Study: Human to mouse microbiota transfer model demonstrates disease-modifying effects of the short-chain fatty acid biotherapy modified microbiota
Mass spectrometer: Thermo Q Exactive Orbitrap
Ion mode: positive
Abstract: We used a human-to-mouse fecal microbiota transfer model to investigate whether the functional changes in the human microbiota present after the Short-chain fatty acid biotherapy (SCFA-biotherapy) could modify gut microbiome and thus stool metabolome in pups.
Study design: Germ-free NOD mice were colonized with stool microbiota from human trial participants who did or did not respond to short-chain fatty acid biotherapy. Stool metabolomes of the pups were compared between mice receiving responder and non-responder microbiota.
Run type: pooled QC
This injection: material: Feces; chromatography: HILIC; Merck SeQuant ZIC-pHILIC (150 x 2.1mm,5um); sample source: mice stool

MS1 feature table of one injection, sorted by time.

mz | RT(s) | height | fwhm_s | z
442.2442 | 268 | 1.5e6 | 25 | -
943.5265 | 268 | 1.4e6 | 19 | -
351.2164 | 268 | 1.4e6 | 53 | -
561.3295 | 268 | 1.3e6 | 24 | -
491.3739 | 268 | 1.2e6 | 27 | -
325.1529 | 268 | 1.0e6 | 24 | -
377.2320 | 269 | 2.0e6 | 46 | -
425.3074 | 270 | 1.2e6 | 96 | -
244.1910 | 270 | 1.1e6 | 30 | -
375.2738 | 270 | 1.9e6 | 54 | -
324.2174 | 270 | 1.2e6 | 24 | -
476.2395 | 270 | 1.1e6 | 29 | -
363.1569 | 270 | 1.1e6 | 10 | -
321.1475 | 271 | 2.4e6 | 16 | -
395.2431 | 271 | 1.7e6 | 29 | -
342.2400 | 271 | 1.5e6 | 20 | -
456.2986 | 271 | 1.4e6 | 42 | -
313.1768 | 271 | 1.4e6 | 44 | -
191.0852 | 271 | 1.1e6 | 9 | -
430.2802 | 272 | 1.6e6 | 41 | -
394.2280 | 272 | 1.4e6 | 56 | -
437.3020 | 272 | 1.3e6 | 24 | -
440.3610 | 272 | 1.3e6 | 52 | -
446.2318 | 272 | 1.1e6 | 45 | -
480.2780 | 272 | 1.1e6 | 41 | -
362.2103 | 272 | 1.1e6 | 37 | -
390.2856 | 272 | 1.1e6 | 20 | -
473.3630 | 273 | 2.2e6 | 38 | 1
535.3300 | 273 | 1.8e6 | 26 | -
386.2540 | 273 | 1.8e6 | 34 | -
624.4485 | 273 | 1.6e6 | 33 | -
459.3830 | 273 | 1.5e6 | 63 | -
416.2470 | 273 | 1.3e6 | 37 | -
265.0974 | 273 | 1.1e6 | 12 | -
428.2654 | 274 | 5.0e6 | 45 | -
442.2827 | 274 | 2.5e6 | 43 | -
253.0712 | 274 | 1.7e6 | 7 | -
521.2991 | 274 | 1.2e6 | 36 | -
406.2305 | 274 | 1.1e6 | 9 | -
444.2959 | 275 | 2.6e6 | 21 | -
114.0916 | 275 | 1.9e6 | 6 | -
388.2710 | 275 | 1.5e6 | 9 | -
310.2746 | 275 | 1.3e6 | 21 | -
306.1339 | 276 | 2.9e6 | 19 | -
516.2996 | 276 | 2.8e6 | 26 | -
125.0364 | 276 | 1.6e6 | 7 | -
420.1664 | 276 | 1.0e6 | 8 | -
400.1394 | 278 | 3.8e6 | 7 | 1
401.2076 | 278 | 3.0e6 | 9 | -
416.1706 | 278 | 2.7e6 | 10 | 1
272.1133 | 278 | 2.3e6 | 5 | -
374.2447 | 278 | 1.9e6 | 10 | -
379.3061 | 278 | 1.3e6 | 20 | -
357.2812 | 278 | 1.2e6 | 7 | -
430.3166 | 279 | 2.4e6 | 13 | -
377.2902 | 279 | 2.1e6 | 18 | -
450.1765 | 279 | 1.6e6 | 7 | -
402.2857 | 279 | 1.6e6 | 8 | -
406.2240 | 280 | 1.2e6 | 6 | -
400.2697 | 280 | 1.1e6 | 5 | -
448.2811 | 280 | 2.9e6 | 14 | -
436.2686 | 280 | 2.7e6 | 7 | -
428.3011 | 280 | 2.7e6 | 8 | -
466.2928 | 280 | 2.3e6 | 5 | -
477.2723 | 280 | 1.9e6 | 27 | -
418.2608 | 280 | 1.2e6 | 14 | -
407.2806 | 280 | 1.1e6 | 28 | -
584.3656 | 280 | 1.1e6 | 8 | -
621.3137 | 281 | 4.7e6 | 26 | 1
411.2384 | 281 | 3.0e6 | 26 | -
450.2970 | 281 | 2.8e6 | 5 | -
434.2570 | 281 | 2.3e6 | 6 | 1
510.3279 | 281 | 2.1e6 | 5 | -
446.2751 | 281 | 2.1e6 | 11 | -
609.3281 | 281 | 1.9e6 | 7 | -
364.1878 | 281 | 1.8e6 | 9 | -
547.3114 | 281 | 1.7e6 | 11 | -
607.3145 | 281 | 1.6e6 | 9 | -
404.2112 | 281 | 1.5e6 | 15 | -
404.2645 | 281 | 1.4e6 | 33 | -
545.2912 | 281 | 1.4e6 | 14 | -
520.2797 | 281 | 1.3e6 | 30 | -
407.2040 | 281 | 1.2e6 | 38 | -
635.3415 | 281 | 1.0e6 | 14 | -
539.3445 | 281 | 1.0e6 | 5 | -
603.3035 | 282 | 3.5e6 | 40 | 1
518.3511 | 282 | 2.5e6 | 24 | -
412.2419 | 282 | 2.2e6 | 39 | -
325.2009 | 282 | 2.0e6 | 8 | -
329.2324 | 282 | 2.0e6 | 10 | -
369.2272 | 282 | 1.4e6 | 31 | -
496.3051 | 282 | 1.1e6 | 5 | -
586.3424 | 283 | 3.9e6 | 17 | 1
650.3415 | 283 | 1.3e6 | 5 | -
331.2476 | 283 | 1.2e6 | 51 | -
373.2389 | 283 | 1.1e6 | 4 | -
484.3032 | 283 | 1.1e6 | 5 | -
470.2302 | 283 | 1.0e6 | 13 | -
414.2545 | 283 | 1.0e6 | 23 | -
423.2750 | 287 | 2.3e6 | 12 | -
